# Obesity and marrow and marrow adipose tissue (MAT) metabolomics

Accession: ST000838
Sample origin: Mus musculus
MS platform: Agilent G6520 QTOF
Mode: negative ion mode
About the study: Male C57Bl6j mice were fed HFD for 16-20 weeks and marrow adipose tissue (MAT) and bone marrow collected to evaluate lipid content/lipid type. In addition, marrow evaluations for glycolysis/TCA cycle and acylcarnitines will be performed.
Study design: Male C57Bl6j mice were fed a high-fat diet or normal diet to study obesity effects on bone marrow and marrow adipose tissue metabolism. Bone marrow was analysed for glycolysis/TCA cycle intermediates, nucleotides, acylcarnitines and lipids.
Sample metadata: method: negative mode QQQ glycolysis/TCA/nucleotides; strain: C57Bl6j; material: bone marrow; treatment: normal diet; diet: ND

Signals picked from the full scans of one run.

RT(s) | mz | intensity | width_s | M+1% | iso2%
1107 | 649.104 | 2.5e4 | 12 | 28 | 23
1107 | 306.075 | 1.0e4 | 13 | 12 | -
1107 | 671.087 | 8.0e3 | 14 | 28 | 21
1107 | 588.078 | 6.1e3 | 9 | 22 | 8
1118 | 322.047 | 7.3e4 | 7 | - | -
1119 | 380.005 | 5.6e3 | 8 | - | -
1127 | 845.891 | 9.3e4 | 11 | 92 | -
1127 | 856.882 | 1.4e4 | 10 | 96 | -
1127 | 864.868 | 1.3e4 | 9 | 82 | -
1127 | 563.592 | 1.0e4 | 11 | 99 | -
1133 | 362.053 | 1.2e4 | 11 | 17 | -
1140 | 291.085 | 9.8e3 | 13 | 14 | -
1156 | 216.930 | 2.1e4 | 21 | - | -
1156 | 232.904 | 1.5e4 | 12 | - | -
1156 | 194.947 | 1.5e4 | 19 | - | -
1156 | 314.903 | 1.3e4 | 18 | - | -
1156 | 174.948 | 1.2e4 | 23 | 5 | -
1156 | 236.904 | 1.1e4 | 19 | 8 | 6
1156 | 330.882 | 1.0e4 | 12 | - | -
1156 | 198.919 | 9.2e3 | 21 | - | -
1156 | 558.068 | 8.2e3 | 39 | 24 | 6
1156 | 450.840 | 5.8e3 | 19 | - | -
1156 | 234.913 | 5.6e3 | 18 | - | -
1157 | 176.937 | 2.2e4 | 22 | - | -
1157 | 334.881 | 1.1e4 | 18 | 7 | -
1157 | 254.915 | 1.0e4 | 18 | 6 | 6
1158 | 414.848 | 6.1e3 | 19 | - | -
1174 | 362.053 | 1.2e5 | 9 | 13 | 3
1174 | 482.012 | 7.0e3 | 6 | - | -
1174 | 379.052 | 5.8e3 | 10 | 42 | -
1175 | 725.113 | 1.0e4 | 6 | 27 | 7
1178 | 710.102 | 2.4e4 | 6 | 28 | 9
1179 | 128.036 | 1.7e4 | 90 | - | -
1179 | 467.001 | 6.3e3 | 16 | 14 | -
1180 | 445.019 | 3.1e4 | 14 | 14 | 5
1180 | 384.998 | 8.5e3 | 15 | 15 | -
1183 | 733.048 | 9.7e3 | 13 | 25 | 15
1183 | 289.070 | 7.2e3 | 10 | 13 | -
1184 | 347.043 | 4.2e5 | 12 | 12 | 2
1184 | 695.091 | 1.5e5 | 10 | 25 | 6
1184 | 717.072 | 1.5e4 | 11 | 25 | -
1184 | 1043.140 | 1.2e4 | 9 | 36 | 12
1184 | 369.024 | 1.1e4 | 14 | - | -
1184 | 271.059 | 5.6e3 | 9 | - | -
1185 | 425.020 | 7.6e3 | 14 | 21 | -
1202 | 579.030 | 5.9e3 | 9 | 29 | -
1218 | 59.015 | 6.0e3 | 6 | - | -
1229 | 191.021 | 4.5e4 | 11 | 7 | 2
1246 | 59.015 | 1.1e4 | 4 | - | -
1248 | 652.091 | 1.3e4 | 14 | 25 | -
1252 | 628.073 | 8.2e3 | 13 | - | -
1258 | 651.100 | 3.3e4 | 9 | - | -
1259 | 232.925 | 9.6e3 | 9 | - | -
1259 | 286.914 | 6.5e3 | 10 | 15 | 46
1259 | 363.037 | 6.3e3 | 6 | 22 | -
1259 | 172.959 | 6.2e3 | 94 | 12 | -
1259 | 208.935 | 5.8e3 | 34 | - | -
1272 | 191.020 | 8.9e3 | 4 | - | -
1272 | 59.015 | 6.7e3 | 4 | - | -
1286 | 59.015 | 6.7e3 | 5 | - | -
1293 | 426.024 | 8.6e3 | 11 | 14 | -
1295 | 59.015 | 7.6e3 | 4 | - | -
1331 | 59.014 | 7.4e3 | 5 | - | -
1353 | 59.015 | 5.9e3 | 3 | - | -
1379 | 59.015 | 5.8e3 | 4 | - | -
1402 | 59.015 | 6.7e3 | 4 | - | -
1431 | 59.015 | 5.9e3 | 5 | - | -
1586 | 232.926 | 1.2e4 | 43 | - | -
1586 | 172.959 | 9.8e3 | 42 | 12 | -
1586 | 286.914 | 6.8e3 | 42 | - | -
1600 | 59.015 | 5.6e3 | 4 | - | -
1633 | 248.974 | 1.1e4 | 31 | 3 | -
